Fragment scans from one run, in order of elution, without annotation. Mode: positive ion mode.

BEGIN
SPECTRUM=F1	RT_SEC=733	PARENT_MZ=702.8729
| m/z | I |
| :-: | :-: |
| 106.9505 | 4 |
| 135.0053 | 5 |
| 158.9642 | 16 |
| 201.9539 | 5 |
| 226.9517 | 100 |
| 227.9580 | 12 |
| 228.9589 | 5 |
| 294.9366 | 18 |
| 343.1334 | 4 |
| 362.9268 | 19 |
| 364.8899 | 5 |
| 404.9242 | 6 |
| 429.1726 | 4 |
| 430.9016 | 12 |
| 431.9063 | 4 |
| 583.8932 | 6 |
| 587.4524 | 5 |
| 700.6426 | 5 |
END

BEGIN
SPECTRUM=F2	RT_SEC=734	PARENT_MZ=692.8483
| m/z | I |
| :-: | :-: |
| 134.0220 | 17 |
| 158.9652 | 28 |
| 200.9495 | 58 |
| 216.9250 | 40 |
| 226.9511 | 100 |
| 270.9742 | 18 |
| 285.9201 | 18 |
| 294.9441 | 20 |
| 336.9270 | 18 |
| 351.0529 | 16 |
| 352.9026 | 41 |
| 353.9237 | 27 |
| 365.1485 | 20 |
| 393.3149 | 23 |
| 421.9133 | 16 |
| 430.8936 | 25 |
| 430.9308 | 16 |
| 689.6006 | 17 |
END

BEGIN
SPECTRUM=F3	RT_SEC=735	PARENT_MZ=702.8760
| m/z | I |
| :-: | :-: |
| 122.8527 | 4 |
| 158.9637 | 5 |
| 200.9613 | 5 |
| 208.9471 | 4 |
| 226.9516 | 100 |
| 227.9591 | 8 |
| 243.0689 | 4 |
| 276.9380 | 5 |
| 294.9373 | 26 |
| 362.9259 | 25 |
| 363.2476 | 4 |
| 430.9076 | 5 |
| 462.8808 | 5 |
| 498.9141 | 5 |
| 620.8262 | 4 |
| 683.6021 | 4 |
END

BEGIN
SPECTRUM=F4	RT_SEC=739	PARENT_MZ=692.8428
| m/z | I |
| :-: | :-: |
| 158.9644 | 21 |
| 200.9504 | 15 |
| 216.9242 | 36 |
| 226.9534 | 100 |
| 268.9351 | 13 |
| 294.9436 | 16 |
| 302.9186 | 15 |
| 309.2865 | 13 |
| 336.9264 | 17 |
| 352.9029 | 31 |
| 354.8946 | 16 |
| 362.9188 | 27 |
| 401.9402 | 15 |
| 421.9052 | 13 |
| 453.1747 | 13 |
| 555.2863 | 12 |
| 689.5197 | 17 |
| 690.6274 | 16 |
END

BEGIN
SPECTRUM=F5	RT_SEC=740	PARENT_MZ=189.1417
| m/z | I |
| :-: | :-: |
| 106.0653 | 7 |
| 107.0849 | 10 |
| 130.0619 | 10 |
| 134.0972 | 100 |
| 135.0989 | 10 |
| 139.0971 | 8 |
| 148.1095 | 9 |
| 149.1215 | 69 |
| 150.1269 | 23 |
| 151.1320 | 7 |
| 159.1063 | 12 |
| 160.1131 | 10 |
| 161.1196 | 9 |
| 166.0860 | 7 |
| 173.1120 | 21 |
| 174.1183 | 10 |
| 175.1446 | 11 |
| 189.1397 | 20 |
END

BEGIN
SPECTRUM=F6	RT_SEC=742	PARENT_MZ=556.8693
| m/z | I |
| :-: | :-: |
| 148.9374 | 21 |
| 158.9633 | 33 |
| 200.9504 | 40 |
| 216.8786 | 15 |
| 216.9259 | 42 |
| 226.9516 | 100 |
| 227.9604 | 19 |
| 237.1160 | 20 |
| 283.0370 | 19 |
| 283.0839 | 16 |
| 298.2972 | 18 |
| 307.1544 | 18 |
| 321.2072 | 16 |
| 352.0869 | 19 |
| 359.2215 | 18 |
| 423.3099 | 17 |
| 555.2419 | 22 |
| 555.3169 | 16 |
END

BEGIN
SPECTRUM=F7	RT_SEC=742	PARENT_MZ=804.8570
| m/z | I |
| :-: | :-: |
| 158.9632 | 21 |
| 181.0933 | 21 |
| 226.9529 | 100 |
| 253.1228 | 19 |
| 270.9846 | 16 |
| 294.9429 | 32 |
| 336.9392 | 17 |
| 425.1381 | 19 |
| 430.9156 | 18 |
| 462.8640 | 17 |
| 530.8512 | 22 |
| 533.8707 | 19 |
| 546.8190 | 17 |
| 566.8878 | 18 |
| 634.8696 | 23 |
| 668.8314 | 17 |
| 736.4791 | 19 |
| 738.5762 | 18 |
END

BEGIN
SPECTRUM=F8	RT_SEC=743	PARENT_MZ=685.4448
| m/z | I |
| :-: | :-: |
| 132.9873 | 12 |
| 158.9638 | 11 |
| 198.0783 | 13 |
| 216.9207 | 18 |
| 226.9526 | 19 |
| 287.9732 | 11 |
| 297.2736 | 11 |
| 301.2016 | 11 |
| 341.1567 | 11 |
| 344.8720 | 10 |
| 354.2147 | 10 |
| 370.9250 | 10 |
| 400.8140 | 10 |
| 437.8869 | 10 |
| 628.4796 | 14 |
| 675.1559 | 10 |
| 683.7620 | 11 |
| 685.4353 | 100 |
END

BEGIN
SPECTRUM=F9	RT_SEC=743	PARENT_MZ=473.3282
| m/z | I |
| :-: | :-: |
| 135.0031 | 27 |
| 149.0043 | 34 |
| 158.9639 | 59 |
| 162.0044 | 31 |
| 200.0651 | 54 |
| 200.9502 | 100 |
| 201.0690 | 39 |
| 202.0592 | 44 |
| 203.0585 | 27 |
| 221.9785 | 29 |
| 226.9507 | 38 |
| 266.9792 | 27 |
| 267.1187 | 28 |
| 268.1200 | 26 |
| 308.1560 | 26 |
| 335.1768 | 46 |
| 462.8063 | 28 |
| 471.1926 | 28 |
END

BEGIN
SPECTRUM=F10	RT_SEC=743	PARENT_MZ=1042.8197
| m/z | I |
| :-: | :-: |
| 200.9553 | 18 |
| 226.9540 | 22 |
| 258.9277 | 18 |
| 294.9367 | 35 |
| 362.9274 | 24 |
| 385.1641 | 19 |
| 408.9590 | 18 |
| 430.9129 | 100 |
| 498.9031 | 42 |
| 552.5811 | 20 |
| 566.8845 | 70 |
| 567.9019 | 18 |
| 634.8774 | 65 |
| 635.8802 | 19 |
| 639.0306 | 20 |
| 787.0381 | 18 |
| 938.7542 | 19 |
| 1026.8651 | 18 |
END

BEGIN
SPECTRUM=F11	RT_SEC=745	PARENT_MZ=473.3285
| m/z | I |
| :-: | :-: |
| 135.0032 | 27 |
| 158.9668 | 15 |
| 161.9972 | 14 |
| 184.8895 | 17 |
| 200.0628 | 61 |
| 200.9451 | 17 |
| 201.0551 | 16 |
| 202.0581 | 30 |
| 203.0788 | 18 |
| 267.1246 | 15 |
| 268.1256 | 34 |
| 269.1356 | 14 |
| 319.1709 | 14 |
| 335.1791 | 23 |
| 337.2029 | 17 |
| 359.1807 | 15 |
| 417.2602 | 15 |
| 473.3241 | 100 |
END

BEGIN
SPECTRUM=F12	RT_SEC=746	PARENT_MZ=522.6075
| m/z | I |
| :-: | :-: |
| 135.1029 | 73 |
| 150.1254 | 100 |
| 151.0755 | 70 |
| 179.9626 | 53 |
| 182.0162 | 88 |
| 184.9004 | 53 |
| 225.0198 | 75 |
| 226.9585 | 78 |
| 261.1782 | 88 |
| 277.1392 | 70 |
| 292.9191 | 53 |
| 316.1914 | 78 |
| 333.1624 | 75 |
| 342.1252 | 97 |
| 347.1312 | 95 |
| 356.8688 | 61 |
| 385.1768 | 61 |
| 396.2107 | 50 |
END

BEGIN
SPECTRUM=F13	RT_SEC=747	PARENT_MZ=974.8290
| m/z | I |
| :-: | :-: |
| 226.9511 | 56 |
| 294.9370 | 24 |
| 325.1572 | 16 |
| 353.9043 | 16 |
| 362.9247 | 42 |
| 430.9157 | 100 |
| 431.9204 | 32 |
| 432.9085 | 16 |
| 434.1060 | 16 |
| 498.9020 | 45 |
| 499.9098 | 23 |
| 528.9210 | 18 |
| 566.8894 | 34 |
| 625.8738 | 15 |
| 634.8716 | 19 |
| 702.8636 | 15 |
| 750.9651 | 16 |
| 795.6439 | 16 |
END

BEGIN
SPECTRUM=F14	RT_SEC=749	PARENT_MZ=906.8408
| m/z | I |
| :-: | :-: |
| 158.9639 | 18 |
| 218.9231 | 12 |
| 226.9532 | 75 |
| 243.9344 | 12 |
| 294.9465 | 13 |
| 301.9006 | 13 |
| 362.9298 | 40 |
| 363.9246 | 23 |
| 411.6733 | 12 |
| 426.8889 | 13 |
| 430.9139 | 100 |
| 498.9042 | 35 |
| 499.9017 | 22 |
| 566.8949 | 28 |
| 567.8862 | 15 |
| 629.6196 | 17 |
| 634.8780 | 32 |
| 702.8724 | 17 |
END

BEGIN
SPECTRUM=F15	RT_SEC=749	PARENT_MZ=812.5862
| m/z | I |
| :-: | :-: |
| 135.1014 | 5 |
| 150.1283 | 100 |
| 151.1292 | 22 |
| 152.1252 | 5 |
| 158.9654 | 7 |
| 200.9497 | 14 |
| 226.9533 | 19 |
| 233.0886 | 6 |
| 266.9573 | 5 |
| 270.9733 | 5 |
| 270.9980 | 5 |
| 336.9265 | 12 |
| 338.9192 | 5 |
| 430.9127 | 9 |
| 472.9044 | 6 |
| 540.8966 | 7 |
| 719.8760 | 5 |
| 810.5457 | 5 |
END

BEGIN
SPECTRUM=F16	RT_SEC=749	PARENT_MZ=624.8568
| m/z | I |
| :-: | :-: |
| 158.9632 | 27 |
| 200.9490 | 27 |
| 216.9231 | 48 |
| 218.9209 | 15 |
| 226.9523 | 100 |
| 227.9550 | 15 |
| 235.1318 | 23 |
| 242.9221 | 15 |
| 287.1439 | 18 |
| 310.1410 | 15 |
| 311.2998 | 17 |
| 336.9290 | 30 |
| 352.8799 | 16 |
| 362.9322 | 18 |
| 362.9966 | 22 |
| 366.9088 | 16 |
| 401.1420 | 16 |
| 404.9015 | 16 |
END

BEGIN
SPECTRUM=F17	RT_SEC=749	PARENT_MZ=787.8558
| m/z | I |
| :-: | :-: |
| 158.9653 | 16 |
| 200.9490 | 15 |
| 216.9261 | 17 |
| 226.9531 | 100 |
| 227.0005 | 19 |
| 244.9768 | 15 |
| 294.9393 | 29 |
| 311.9345 | 18 |
| 336.9206 | 24 |
| 362.9220 | 56 |
| 378.9724 | 17 |
| 379.9064 | 17 |
| 430.9111 | 17 |
| 445.9206 | 19 |
| 447.8965 | 21 |
| 514.8817 | 17 |
| 515.8841 | 20 |
| 518.4835 | 16 |
END

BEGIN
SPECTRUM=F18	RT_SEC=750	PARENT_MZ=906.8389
| m/z | I |
| :-: | :-: |
| 158.9659 | 23 |
| 175.9516 | 14 |
| 216.9354 | 15 |
| 226.9554 | 77 |
| 294.9437 | 43 |
| 355.1386 | 13 |
| 362.9276 | 52 |
| 379.9076 | 13 |
| 404.9065 | 15 |
| 430.9162 | 100 |
| 498.8997 | 53 |
| 499.9021 | 23 |
| 566.9034 | 37 |
| 634.8738 | 17 |
| 653.9869 | 14 |
| 702.9110 | 14 |
| 771.6419 | 13 |
| 838.8368 | 13 |
END

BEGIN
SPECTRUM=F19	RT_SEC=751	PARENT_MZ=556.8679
| m/z | I |
| :-: | :-: |
| 97.1331 | 16 |
| 134.9992 | 15 |
| 158.9640 | 56 |
| 200.9523 | 16 |
| 216.9260 | 52 |
| 217.1113 | 17 |
| 218.9185 | 19 |
| 226.9546 | 100 |
| 237.1294 | 22 |
| 268.9484 | 17 |
| 276.1534 | 15 |
| 294.9375 | 24 |
| 298.9144 | 18 |
| 367.1422 | 21 |
| 435.8095 | 19 |
| 517.4068 | 16 |
| 554.3679 | 15 |
| 554.8460 | 19 |
END

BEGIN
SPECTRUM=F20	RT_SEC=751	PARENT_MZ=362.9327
| m/z | I |
| :-: | :-: |
| 90.9749 | 14 |
| 158.9662 | 100 |
| 159.9675 | 12 |
| 226.9514 | 48 |
| 230.0561 | 14 |
| 232.0594 | 19 |
| 240.0572 | 15 |
| 242.0631 | 30 |
| 245.1175 | 14 |
| 304.2781 | 17 |
| 327.2288 | 13 |
| 345.1659 | 16 |
END

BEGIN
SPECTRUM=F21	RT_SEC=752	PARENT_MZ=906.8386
| m/z | I |
| :-: | :-: |
| 135.0074 | 13 |
| 158.9659 | 21 |
| 200.9593 | 14 |
| 226.9530 | 56 |
| 227.9584 | 10 |
| 240.2038 | 12 |
| 294.9414 | 32 |
| 362.9256 | 100 |
| 363.9265 | 12 |
| 427.8567 | 12 |
| 430.9169 | 79 |
| 472.9117 | 12 |
| 498.9060 | 37 |
| 499.8989 | 13 |
| 566.8898 | 15 |
| 634.8658 | 20 |
| 634.9026 | 12 |
| 702.8840 | 10 |
END

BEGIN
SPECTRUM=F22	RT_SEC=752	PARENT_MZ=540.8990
| m/z | I |
| :-: | :-: |
| 129.9874 | 16 |
| 135.0051 | 14 |
| 146.8084 | 15 |
| 158.9629 | 14 |
| 197.0751 | 17 |
| 200.9538 | 100 |
| 237.1170 | 18 |
| 252.2730 | 16 |
| 270.9880 | 18 |
| 296.1542 | 16 |
| 332.8544 | 20 |
| 335.1895 | 15 |
| 336.9314 | 14 |
| 345.0993 | 20 |
| 405.1627 | 18 |
| 417.1556 | 16 |
| 447.8736 | 15 |
| 538.5856 | 15 |
END

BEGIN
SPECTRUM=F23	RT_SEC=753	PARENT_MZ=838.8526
| m/z | I |
| :-: | :-: |
| 158.9658 | 19 |
| 209.0763 | 11 |
| 226.9528 | 94 |
| 294.9393 | 27 |
| 362.3234 | 11 |
| 362.9283 | 45 |
| 363.9343 | 24 |
| 372.1129 | 10 |
| 393.2941 | 11 |
| 411.2107 | 10 |
| 430.2195 | 10 |
| 430.9156 | 100 |
| 431.9193 | 20 |
| 498.8961 | 24 |
| 500.8961 | 11 |
| 697.8530 | 11 |
| 770.8718 | 10 |
| 838.8438 | 13 |
END

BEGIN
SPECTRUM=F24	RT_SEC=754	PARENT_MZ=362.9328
| m/z | I |
| :-: | :-: |
| 90.9773 | 15 |
| 107.9682 | 14 |
| 146.0379 | 8 |
| 151.1077 | 16 |
| 158.9640 | 100 |
| 159.9701 | 12 |
| 161.0164 | 11 |
| 180.1420 | 8 |
| 226.9544 | 45 |
| 230.0649 | 34 |
| 240.0559 | 13 |
| 241.0560 | 12 |
| 293.8232 | 10 |
| 307.1734 | 10 |
| 307.2292 | 10 |
| 308.0984 | 14 |
| 336.1559 | 13 |
| 361.2706 | 9 |
END

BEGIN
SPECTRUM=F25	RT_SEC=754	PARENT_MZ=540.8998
| m/z | I |
| :-: | :-: |
| 129.9898 | 13 |
| 135.0028 | 30 |
| 136.0093 | 16 |
| 158.9666 | 27 |
| 167.1806 | 10 |
| 200.9535 | 100 |
| 226.9524 | 10 |
| 253.1083 | 12 |
| 265.9639 | 10 |
| 268.9484 | 11 |
| 294.9414 | 11 |
| 444.2507 | 19 |
| 459.9790 | 9 |
| 475.2345 | 9 |
| 537.5676 | 12 |
| 537.6426 | 14 |
| 539.2921 | 9 |
| 539.3018 | 9 |
END

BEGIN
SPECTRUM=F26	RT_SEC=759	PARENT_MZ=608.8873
| m/z | I |
| :-: | :-: |
| 158.9705 | 10 |
| 187.8930 | 12 |
| 193.0096 | 10 |
| 200.9527 | 100 |
| 226.9568 | 27 |
| 228.9549 | 9 |
| 265.9712 | 9 |
| 270.9819 | 19 |
| 301.9058 | 10 |
| 336.9328 | 19 |
| 338.9724 | 9 |
| 347.1962 | 9 |
| 407.2177 | 10 |
| 421.0724 | 12 |
| 464.3057 | 12 |
| 541.3595 | 14 |
| 606.3615 | 10 |
| 606.4056 | 12 |
END

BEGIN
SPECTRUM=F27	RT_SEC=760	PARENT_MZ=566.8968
| m/z | I |
| :-: | :-: |
| 158.9644 | 47 |
| 226.9522 | 100 |
| 227.9589 | 16 |
| 228.9564 | 9 |
| 277.1462 | 7 |
| 278.9149 | 5 |
| 294.9383 | 17 |
| 297.0177 | 5 |
| 300.9129 | 5 |
| 405.1705 | 5 |
| 407.2723 | 4 |
| 430.9411 | 5 |
| 497.3824 | 4 |
| 553.5430 | 5 |
| 557.5630 | 4 |
| 564.3788 | 6 |
END

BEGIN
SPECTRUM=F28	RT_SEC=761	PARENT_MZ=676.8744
| m/z | I |
| :-: | :-: |
| 106.9531 | 17 |
| 158.9655 | 40 |
| 197.0777 | 17 |
| 200.9517 | 54 |
| 226.9529 | 37 |
| 227.9613 | 16 |
| 266.9623 | 17 |
| 270.9831 | 31 |
| 336.9294 | 100 |
| 337.8763 | 19 |
| 337.9357 | 37 |
| 338.9344 | 20 |
| 404.9206 | 63 |
| 430.9156 | 17 |
| 472.9020 | 50 |
| 540.8983 | 17 |
| 587.8749 | 18 |
| 673.6550 | 19 |
END

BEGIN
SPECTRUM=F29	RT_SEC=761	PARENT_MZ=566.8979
| m/z | I |
| :-: | :-: |
| 111.1171 | 5 |
| 120.9878 | 6 |
| 133.0884 | 4 |
| 137.0573 | 6 |
| 158.9643 | 38 |
| 159.9642 | 11 |
| 226.9521 | 100 |
| 227.9153 | 5 |
| 227.9539 | 9 |
| 237.1067 | 6 |
| 291.1872 | 8 |
| 294.9420 | 5 |
| 296.9479 | 5 |
| 298.9162 | 5 |
| 301.2122 | 4 |
| 352.8864 | 5 |
| 363.9366 | 6 |
| 563.3653 | 4 |
END

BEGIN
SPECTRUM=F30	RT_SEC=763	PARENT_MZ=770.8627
| m/z | I |
| :-: | :-: |
| 107.9653 | 7 |
| 158.9633 | 16 |
| 164.0114 | 8 |
| 226.9516 | 100 |
| 227.9501 | 7 |
| 232.8899 | 8 |
| 294.9385 | 30 |
| 352.9053 | 8 |
| 362.9244 | 79 |
| 363.9260 | 6 |
| 430.9149 | 37 |
| 496.0129 | 7 |
| 634.1386 | 7 |
| 635.8738 | 7 |
| 641.1641 | 7 |
| 682.8085 | 7 |
| 702.8605 | 11 |
| 768.6757 | 7 |
END

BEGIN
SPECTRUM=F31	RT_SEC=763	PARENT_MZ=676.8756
| m/z | I |
| :-: | :-: |
| 129.9850 | 13 |
| 150.1319 | 12 |
| 158.9615 | 13 |
| 200.9518 | 100 |
| 201.9564 | 12 |
| 226.9480 | 46 |
| 242.0810 | 11 |
| 271.0490 | 12 |
| 294.9374 | 12 |
| 310.9951 | 12 |
| 336.9243 | 62 |
| 344.8639 | 14 |
| 362.9227 | 16 |
| 404.9171 | 21 |
| 405.9252 | 13 |
| 421.2680 | 11 |
| 475.1787 | 13 |
| 663.4312 | 13 |
END

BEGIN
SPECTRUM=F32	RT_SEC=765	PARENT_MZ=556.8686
| m/z | I |
| :-: | :-: |
| 147.9986 | 17 |
| 158.9573 | 29 |
| 162.9452 | 14 |
| 200.9537 | 12 |
| 216.9208 | 12 |
| 217.1155 | 19 |
| 226.9528 | 100 |
| 230.9331 | 17 |
| 263.1263 | 15 |
| 282.8956 | 15 |
| 311.3110 | 19 |
| 321.8593 | 15 |
| 329.0685 | 15 |
| 334.3204 | 14 |
| 336.9309 | 17 |
| 352.8892 | 15 |
| 554.3730 | 18 |
| 554.8652 | 12 |
END

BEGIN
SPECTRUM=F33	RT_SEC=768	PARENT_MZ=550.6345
| m/z | I |
| :-: | :-: |
| 122.0692 | 51 |
| 129.9908 | 69 |
| 177.1563 | 42 |
| 200.9524 | 56 |
| 226.9536 | 100 |
| 281.0779 | 54 |
| 285.1363 | 52 |
| 300.9907 | 53 |
| 347.3004 | 68 |
| 348.2171 | 56 |
| 374.1936 | 49 |
| 413.2682 | 51 |
| 480.2162 | 52 |
| 483.3088 | 56 |
| 487.3511 | 56 |
| 547.2928 | 60 |
| 547.5070 | 51 |
| 548.6096 | 69 |
END

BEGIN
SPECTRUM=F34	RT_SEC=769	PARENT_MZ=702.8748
| m/z | I |
| :-: | :-: |
| 158.9641 | 19 |
| 226.9504 | 100 |
| 227.0052 | 6 |
| 227.9533 | 17 |
| 243.9413 | 5 |
| 294.9374 | 21 |
| 296.8852 | 5 |
| 299.1699 | 5 |
| 315.9349 | 5 |
| 316.9403 | 5 |
| 362.9242 | 22 |
| 394.8864 | 5 |
| 417.2255 | 5 |
| 420.8980 | 5 |
| 430.9178 | 13 |
| 498.9051 | 10 |
| 699.5650 | 6 |
| 700.3984 | 5 |
END

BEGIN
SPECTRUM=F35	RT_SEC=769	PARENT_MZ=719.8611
| m/z | I |
| :-: | :-: |
| 106.9503 | 16 |
| 107.9715 | 22 |
| 150.1270 | 16 |
| 158.9652 | 26 |
| 226.9511 | 100 |
| 243.9392 | 32 |
| 270.9722 | 20 |
| 334.1784 | 16 |
| 336.9265 | 20 |
| 378.9023 | 31 |
| 379.9173 | 16 |
| 382.3094 | 16 |
| 425.8510 | 18 |
| 430.9163 | 31 |
| 472.9772 | 15 |
| 473.3105 | 19 |
| 498.8934 | 16 |
| 549.4683 | 16 |
END

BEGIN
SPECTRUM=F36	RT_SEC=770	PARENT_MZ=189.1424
| m/z | I |
| :-: | :-: |
| 105.0711 | 15 |
| 110.0596 | 11 |
| 122.0930 | 15 |
| 132.0794 | 14 |
| 133.1061 | 16 |
| 134.0963 | 100 |
| 135.1022 | 15 |
| 145.0880 | 23 |
| 147.1038 | 11 |
| 148.1156 | 16 |
| 149.1203 | 61 |
| 150.1212 | 21 |
| 159.0964 | 20 |
| 161.1066 | 11 |
| 172.1127 | 13 |
| 175.1325 | 13 |
| 187.1274 | 11 |
| 189.1396 | 15 |
END

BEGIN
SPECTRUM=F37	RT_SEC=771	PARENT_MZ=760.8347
| m/z | I |
| :-: | :-: |
| 129.9859 | 25 |
| 158.9616 | 17 |
| 200.9576 | 19 |
| 216.9200 | 35 |
| 218.9180 | 26 |
| 226.9512 | 100 |
| 284.9103 | 24 |
| 294.9378 | 22 |
| 336.9271 | 17 |
| 352.8912 | 40 |
| 353.9178 | 23 |
| 354.8930 | 17 |
| 362.9308 | 17 |
| 404.9091 | 23 |
| 430.9077 | 20 |
| 531.1035 | 16 |
| 540.8665 | 17 |
| 608.9079 | 21 |
END

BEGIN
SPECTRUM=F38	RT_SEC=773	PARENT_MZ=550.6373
| m/z | I |
| :-: | :-: |
| 162.1000 | 54 |
| 200.9504 | 91 |
| 216.9250 | 65 |
| 226.9443 | 67 |
| 263.1226 | 68 |
| 277.1040 | 100 |
| 280.9069 | 67 |
| 326.9126 | 77 |
| 349.1971 | 62 |
| 395.2735 | 67 |
| 405.1710 | 57 |
| 466.2444 | 77 |
| 491.3690 | 74 |
| 492.2075 | 62 |
| 508.6660 | 83 |
| 529.3942 | 83 |
| 531.3558 | 68 |
| 547.3617 | 57 |
END

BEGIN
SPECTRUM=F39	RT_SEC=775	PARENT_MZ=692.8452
| m/z | I |
| :-: | :-: |
| 158.9664 | 18 |
| 200.9546 | 30 |
| 216.9241 | 52 |
| 217.0973 | 17 |
| 217.9221 | 18 |
| 226.9531 | 100 |
| 246.8942 | 15 |
| 268.9424 | 15 |
| 294.9343 | 37 |
| 311.2847 | 28 |
| 336.9194 | 26 |
| 341.9864 | 16 |
| 352.8947 | 26 |
| 362.9255 | 25 |
| 417.2856 | 15 |
| 420.8879 | 46 |
| 558.5451 | 17 |
| 690.5952 | 18 |
END

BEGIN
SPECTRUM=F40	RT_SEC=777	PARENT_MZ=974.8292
| m/z | I |
| :-: | :-: |
| 158.9619 | 16 |
| 226.9509 | 37 |
| 294.9350 | 28 |
| 352.8953 | 14 |
| 362.9254 | 34 |
| 363.9494 | 16 |
| 377.2722 | 14 |
| 398.8378 | 14 |
| 421.9079 | 13 |
| 430.9101 | 100 |
| 498.9024 | 27 |
| 499.8957 | 27 |
| 500.9066 | 13 |
| 566.8791 | 33 |
| 567.8674 | 14 |
| 634.8787 | 24 |
| 636.9357 | 14 |
| 702.8661 | 14 |
END

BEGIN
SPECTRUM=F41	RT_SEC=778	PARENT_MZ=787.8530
| m/z | I |
| :-: | :-: |
| 158.9641 | 30 |
| 200.9545 | 15 |
| 226.9489 | 100 |
| 266.9451 | 14 |
| 309.9770 | 14 |
| 312.9272 | 13 |
| 336.9272 | 20 |
| 362.9224 | 21 |
| 378.8643 | 23 |
| 378.9380 | 14 |
| 404.9138 | 20 |
| 430.9091 | 25 |
| 447.8906 | 17 |
| 469.9335 | 14 |
| 472.9073 | 32 |
| 515.9080 | 27 |
| 566.8909 | 14 |
| 785.5880 | 14 |
END

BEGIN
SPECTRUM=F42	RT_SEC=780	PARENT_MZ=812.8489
| m/z | I |
| :-: | :-: |
| 150.1286 | 100 |
| 158.9596 | 16 |
| 226.9484 | 42 |
| 249.1594 | 17 |
| 265.9831 | 16 |
| 336.9240 | 61 |
| 337.9312 | 18 |
| 374.9660 | 19 |
| 402.9342 | 17 |
| 472.9077 | 22 |
| 474.9620 | 19 |
| 514.9150 | 18 |
| 537.9177 | 17 |
| 540.9019 | 26 |
| 571.2503 | 15 |
| 607.8987 | 15 |
| 608.8784 | 45 |
| 626.8420 | 15 |
END

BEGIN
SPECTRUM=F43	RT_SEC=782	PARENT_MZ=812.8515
| m/z | I |
| :-: | :-: |
| 150.1270 | 100 |
| 151.1319 | 19 |
| 158.9619 | 16 |
| 200.9549 | 16 |
| 226.9514 | 38 |
| 265.9634 | 29 |
| 279.1940 | 21 |
| 295.9449 | 16 |
| 362.9262 | 16 |
| 368.8749 | 16 |
| 401.9450 | 18 |
| 404.9147 | 30 |
| 408.8882 | 17 |
| 472.9083 | 31 |
| 498.8982 | 24 |
| 540.8925 | 54 |
| 608.8738 | 24 |
| 676.8634 | 30 |
END

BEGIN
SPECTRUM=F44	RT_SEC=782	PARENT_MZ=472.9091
| m/z | I |
| :-: | :-: |
| 107.9681 | 65 |
| 158.9645 | 58 |
| 200.0629 | 89 |
| 200.9511 | 52 |
| 201.0536 | 75 |
| 201.9561 | 56 |
| 202.0707 | 83 |
| 203.0848 | 59 |
| 226.9603 | 66 |
| 227.0906 | 63 |
| 251.1644 | 42 |
| 270.9851 | 51 |
| 273.0990 | 63 |
| 289.9093 | 66 |
| 310.9409 | 53 |
| 340.1558 | 49 |
| 471.2722 | 77 |
| 471.3237 | 100 |
END

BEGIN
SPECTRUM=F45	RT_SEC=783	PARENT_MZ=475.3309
| m/z | I |
| :-: | :-: |
| 134.9985 | 5 |
| 136.0092 | 6 |
| 158.9684 | 5 |
| 174.9446 | 6 |
| 200.0606 | 14 |
| 200.9527 | 27 |
| 201.0679 | 5 |
| 202.0568 | 6 |
| 217.0687 | 5 |
| 226.9684 | 6 |
| 243.9504 | 4 |
| 267.1335 | 6 |
| 305.2126 | 6 |
| 335.1822 | 4 |
| 406.2289 | 9 |
| 411.1978 | 4 |
| 473.3251 | 7 |
| 475.3292 | 100 |
END

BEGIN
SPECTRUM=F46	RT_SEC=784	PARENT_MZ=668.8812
| m/z | I |
| :-: | :-: |
| 200.9520 | 13 |
| 226.9531 | 100 |
| 227.9554 | 14 |
| 234.8913 | 17 |
| 242.9288 | 14 |
| 311.9281 | 14 |
| 362.9296 | 45 |
| 364.9413 | 14 |
| 394.8898 | 30 |
| 430.9196 | 20 |
| 438.8600 | 16 |
| 498.9906 | 15 |
| 566.8635 | 15 |
| 566.8987 | 25 |
| 592.8510 | 15 |
| 636.8725 | 14 |
| 666.3508 | 14 |
| 666.4689 | 16 |
END

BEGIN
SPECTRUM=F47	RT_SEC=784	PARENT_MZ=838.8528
| m/z | I |
| :-: | :-: |
| 158.9660 | 15 |
| 194.1165 | 8 |
| 226.9521 | 100 |
| 227.9476 | 7 |
| 228.9572 | 7 |
| 294.9403 | 20 |
| 296.9494 | 7 |
| 353.8984 | 7 |
| 362.9270 | 82 |
| 367.0622 | 7 |
| 430.9160 | 87 |
| 431.9170 | 17 |
| 432.9116 | 7 |
| 498.9003 | 21 |
| 499.9088 | 9 |
| 566.8892 | 29 |
| 636.8879 | 8 |
| 777.8073 | 7 |
END

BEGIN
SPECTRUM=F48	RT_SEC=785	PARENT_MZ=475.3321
| m/z | I |
| :-: | :-: |
| 135.0023 | 4 |
| 158.9644 | 4 |
| 162.0053 | 3 |
| 184.8901 | 4 |
| 200.0703 | 3 |
| 200.9537 | 12 |
| 202.0598 | 3 |
| 213.0660 | 3 |
| 226.9441 | 3 |
| 269.0757 | 3 |
| 313.1808 | 3 |
| 334.2721 | 3 |
| 341.0778 | 5 |
| 417.2981 | 3 |
| 472.7518 | 4 |
| 473.3143 | 3 |
| 473.4314 | 3 |
| 475.3274 | 100 |
END

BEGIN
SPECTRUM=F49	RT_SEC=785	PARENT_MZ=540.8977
| m/z | I |
| :-: | :-: |
| 158.9644 | 12 |
| 173.0781 | 5 |
| 174.9612 | 6 |
| 200.9537 | 100 |
| 200.9936 | 5 |
| 218.9214 | 6 |
| 226.9543 | 17 |
| 227.9522 | 5 |
| 232.9312 | 5 |
| 242.9313 | 7 |
| 243.9474 | 5 |
| 268.9354 | 5 |
| 270.2719 | 5 |
| 271.0577 | 5 |
| 311.9265 | 5 |
| 336.9296 | 7 |
| 378.9227 | 5 |
| 505.3147 | 5 |
END

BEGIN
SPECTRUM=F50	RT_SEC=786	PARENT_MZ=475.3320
| m/z | I |
| :-: | :-: |
| 90.9766 | 3 |
| 135.0013 | 4 |
| 137.0135 | 5 |
| 137.0601 | 3 |
| 158.9597 | 7 |
| 169.1753 | 4 |
| 174.9522 | 5 |
| 200.9543 | 18 |
| 201.0535 | 3 |
| 202.0652 | 3 |
| 242.9254 | 3 |
| 341.2132 | 4 |
| 391.1960 | 3 |
| 433.1663 | 3 |
| 473.2140 | 4 |
| 473.3228 | 5 |
| 473.4391 | 3 |
| 475.3259 | 100 |
END

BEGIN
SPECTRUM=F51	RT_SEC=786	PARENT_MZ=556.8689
| m/z | I |
| :-: | :-: |
| 134.0180 | 11 |
| 158.9665 | 52 |
| 173.0751 | 13 |
| 200.9523 | 17 |
| 216.9240 | 78 |
| 218.9205 | 34 |
| 226.9521 | 100 |
| 291.0761 | 14 |
| 294.9460 | 11 |
| 309.1676 | 12 |
| 345.9052 | 11 |
| 354.8956 | 11 |
| 421.2296 | 13 |
| 443.8305 | 13 |
| 488.9011 | 12 |
| 501.3355 | 12 |
| 525.3582 | 11 |
| 555.3420 | 13 |
END

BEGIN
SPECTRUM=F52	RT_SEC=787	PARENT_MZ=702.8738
| m/z | I |
| :-: | :-: |
| 158.9643 | 8 |
| 226.9523 | 100 |
| 227.9565 | 4 |
| 294.9378 | 13 |
| 362.9267 | 31 |
| 430.9149 | 14 |
END

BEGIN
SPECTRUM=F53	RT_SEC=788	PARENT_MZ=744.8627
| m/z | I |
| :-: | :-: |
| 158.9669 | 17 |
| 200.9525 | 14 |
| 226.9505 | 39 |
| 227.9487 | 15 |
| 242.9267 | 19 |
| 243.9403 | 11 |
| 268.9442 | 11 |
| 336.9281 | 37 |
| 362.9280 | 32 |
| 404.9124 | 60 |
| 430.9200 | 16 |
| 472.9007 | 100 |
| 498.8992 | 12 |
| 540.8848 | 67 |
| 566.9006 | 15 |
| 608.8714 | 19 |
| 650.8619 | 18 |
| 651.8589 | 11 |
END

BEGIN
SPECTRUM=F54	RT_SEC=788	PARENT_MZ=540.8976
| m/z | I |
| :-: | :-: |
| 112.9351 | 5 |
| 158.9702 | 13 |
| 174.9521 | 5 |
| 200.9535 | 100 |
| 201.9528 | 10 |
| 210.0750 | 6 |
| 226.9509 | 21 |
| 242.9335 | 6 |
| 250.1588 | 5 |
| 310.9304 | 11 |
| 311.1432 | 5 |
| 336.9281 | 5 |
| 340.8964 | 5 |
| 376.0564 | 5 |
| 425.3027 | 5 |
| 446.9124 | 6 |
| 538.3087 | 6 |
| 539.3389 | 9 |
END

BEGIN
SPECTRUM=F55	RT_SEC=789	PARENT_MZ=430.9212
| m/z | I |
| :-: | :-: |
| 90.9759 | 18 |
| 158.9641 | 100 |
| 160.9663 | 9 |
| 161.1420 | 4 |
| 168.8825 | 4 |
| 172.0944 | 5 |
| 221.9521 | 5 |
| 226.9528 | 44 |
| 228.9541 | 7 |
| 267.9951 | 4 |
| 301.1433 | 5 |
| 303.0492 | 6 |
| 307.2767 | 5 |
| 327.1159 | 5 |
| 365.1151 | 4 |
| 415.2579 | 4 |
| 428.2316 | 4 |
END

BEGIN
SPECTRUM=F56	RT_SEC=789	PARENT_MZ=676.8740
| m/z | I |
| :-: | :-: |
| 158.9677 | 9 |
| 200.9507 | 12 |
| 226.9530 | 36 |
| 242.9217 | 13 |
| 336.9264 | 100 |
| 337.9300 | 16 |
| 362.9296 | 15 |
| 404.9159 | 65 |
| 405.9026 | 9 |
| 470.8218 | 9 |
| 472.9050 | 40 |
| 521.0869 | 10 |
| 540.8985 | 19 |
| 582.8732 | 9 |
| 587.0145 | 9 |
| 608.8661 | 12 |
| 650.8072 | 12 |
| 650.8646 | 10 |
END

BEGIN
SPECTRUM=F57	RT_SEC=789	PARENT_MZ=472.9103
| m/z | I |
| :-: | :-: |
| 157.0953 | 8 |
| 158.9537 | 9 |
| 165.0944 | 8 |
| 174.9543 | 25 |
| 200.1651 | 7 |
| 200.9536 | 100 |
| 201.9542 | 7 |
| 226.9506 | 13 |
| 242.9403 | 17 |
| 251.1669 | 7 |
| 272.9207 | 7 |
| 284.9622 | 7 |
| 290.8853 | 7 |
| 300.0943 | 7 |
| 310.8652 | 7 |
| 310.9260 | 9 |
| 453.3342 | 10 |
| 471.2883 | 7 |
END

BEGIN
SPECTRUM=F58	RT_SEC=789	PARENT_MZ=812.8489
| m/z | I |
| :-: | :-: |
| 200.9515 | 31 |
| 226.9487 | 88 |
| 226.9940 | 19 |
| 336.9339 | 19 |
| 362.9280 | 29 |
| 404.9148 | 28 |
| 430.9012 | 33 |
| 446.8995 | 19 |
| 472.9042 | 39 |
| 473.8971 | 20 |
| 540.8895 | 100 |
| 541.9054 | 21 |
| 582.8702 | 35 |
| 608.8685 | 79 |
| 609.8708 | 21 |
| 676.8928 | 23 |
| 702.8840 | 20 |
| 772.8664 | 20 |
END

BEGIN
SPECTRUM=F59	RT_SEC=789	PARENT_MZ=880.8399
| m/z | I |
| :-: | :-: |
| 212.0582 | 10 |
| 226.9535 | 22 |
| 227.9529 | 14 |
| 242.9248 | 20 |
| 336.9286 | 15 |
| 362.9219 | 11 |
| 374.8800 | 11 |
| 404.9142 | 23 |
| 405.9196 | 10 |
| 465.2205 | 11 |
| 472.9043 | 100 |
| 540.8817 | 17 |
| 582.8895 | 12 |
| 583.8989 | 10 |
| 608.8677 | 30 |
| 662.8235 | 11 |
| 786.8549 | 14 |
| 817.7161 | 11 |
END

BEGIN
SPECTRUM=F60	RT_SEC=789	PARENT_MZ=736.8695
| m/z | I |
| :-: | :-: |
| 164.0910 | 13 |
| 174.9465 | 16 |
| 226.9506 | 100 |
| 294.9392 | 13 |
| 321.2430 | 15 |
| 362.9278 | 19 |
| 364.9513 | 14 |
| 371.1824 | 17 |
| 420.8856 | 20 |
| 430.9198 | 53 |
| 517.8846 | 15 |
| 530.8800 | 22 |
| 535.8547 | 13 |
| 566.8939 | 25 |
| 587.1784 | 14 |
| 599.8373 | 16 |
| 634.8798 | 17 |
| 700.8700 | 17 |
END

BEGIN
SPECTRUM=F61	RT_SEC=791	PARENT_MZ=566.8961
| m/z | I |
| :-: | :-: |
| 132.9877 | 7 |
| 158.9642 | 42 |
| 159.9711 | 8 |
| 174.9389 | 6 |
| 216.9319 | 7 |
| 226.9522 | 100 |
| 227.9532 | 17 |
| 236.9235 | 7 |
| 240.9194 | 6 |
| 261.2522 | 7 |
| 278.9078 | 6 |
| 282.9272 | 6 |
| 288.9278 | 7 |
| 316.8571 | 6 |
| 326.8970 | 9 |
| 377.2271 | 6 |
| 429.0587 | 8 |
| 466.8883 | 6 |
END

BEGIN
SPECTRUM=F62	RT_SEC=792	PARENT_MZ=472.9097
| m/z | I |
| :-: | :-: |
| 132.9923 | 22 |
| 158.9610 | 35 |
| 172.0920 | 20 |
| 174.9530 | 31 |
| 200.9537 | 100 |
| 204.9351 | 21 |
| 207.1261 | 21 |
| 226.9563 | 40 |
| 236.9204 | 27 |
| 247.1746 | 21 |
| 266.9012 | 27 |
| 268.8661 | 22 |
| 303.1329 | 21 |
| 306.9006 | 24 |
| 310.9511 | 25 |
| 335.8887 | 20 |
| 369.1881 | 22 |
| 468.8082 | 26 |
END

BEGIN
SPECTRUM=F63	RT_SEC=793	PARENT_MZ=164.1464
| m/z | I |
| :-: | :-: |
| 93.0536 | 11 |
| 100.9893 | 10 |
| 105.0677 | 10 |
| 117.0561 | 13 |
| 119.0802 | 14 |
| 120.0815 | 31 |
| 121.0921 | 19 |
| 122.0873 | 9 |
| 131.0736 | 11 |
| 134.0967 | 50 |
| 134.1284 | 4 |
| 135.1044 | 100 |
| 136.1092 | 10 |
| 148.1155 | 14 |
| 149.1198 | 30 |
| 164.1448 | 60 |
END

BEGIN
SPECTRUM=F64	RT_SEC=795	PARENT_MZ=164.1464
| m/z | I |
| :-: | :-: |
| 92.0596 | 14 |
| 93.0572 | 13 |
| 95.0665 | 20 |
| 105.9424 | 11 |
| 106.0632 | 18 |
| 107.0720 | 13 |
| 114.9530 | 8 |
| 120.0803 | 13 |
| 121.0815 | 21 |
| 127.9478 | 12 |
| 134.0957 | 36 |
| 135.1028 | 100 |
| 136.1079 | 30 |
| 148.1128 | 14 |
| 148.1757 | 5 |
| 149.1169 | 17 |
| 150.1249 | 14 |
| 164.1453 | 28 |
END

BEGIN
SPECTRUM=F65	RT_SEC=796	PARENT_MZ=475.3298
| m/z | I |
| :-: | :-: |
| 129.9859 | 96 |
| 162.9195 | 69 |
| 175.0957 | 75 |
| 209.0050 | 74 |
| 250.8944 | 65 |
| 250.9291 | 82 |
| 291.3388 | 100 |
| 292.8899 | 73 |
| 299.0767 | 82 |
| 322.3589 | 83 |
| 331.3753 | 74 |
| 335.1974 | 91 |
| 346.8694 | 70 |
| 371.8364 | 87 |
| 375.8382 | 92 |
| 390.8428 | 70 |
| 405.1751 | 88 |
| 439.2731 | 73 |
END

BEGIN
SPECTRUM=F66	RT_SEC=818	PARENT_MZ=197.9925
| m/z | I |
| :-: | :-: |
| 97.9717 | 24 |
| 113.9649 | 21 |
| 115.9407 | 19 |
| 116.0908 | 20 |
| 117.9336 | 20 |
| 120.9489 | 34 |
| 122.9480 | 31 |
| 134.9384 | 19 |
| 137.0524 | 22 |
| 138.9517 | 59 |
| 140.9582 | 72 |
| 156.9668 | 26 |
| 158.9696 | 56 |
| 168.9670 | 23 |
| 174.9713 | 29 |
| 176.9794 | 100 |
| 192.8914 | 22 |
| 192.9854 | 20 |
END

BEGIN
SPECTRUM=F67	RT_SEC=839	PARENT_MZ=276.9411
| m/z | I |
| :-: | :-: |
| 158.9265 | 19 |
| 160.9803 | 22 |
| 165.9495 | 19 |
| 169.9264 | 27 |
| 174.9386 | 19 |
| 180.9327 | 42 |
| 183.9595 | 22 |
| 195.9126 | 33 |
| 198.9331 | 18 |
| 200.9285 | 18 |
| 206.9825 | 20 |
| 211.9800 | 19 |
| 213.9199 | 100 |
| 217.9407 | 19 |
| 218.9116 | 20 |
| 234.9485 | 28 |
| 236.9466 | 18 |
| 257.0580 | 28 |
END

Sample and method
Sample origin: Acropora yongei
Instrument: maXis
Method: C18 UPLC, positive ESI, maXis Q-TOF
Extract: 70% methanol
Material: coral tissue extract
Project: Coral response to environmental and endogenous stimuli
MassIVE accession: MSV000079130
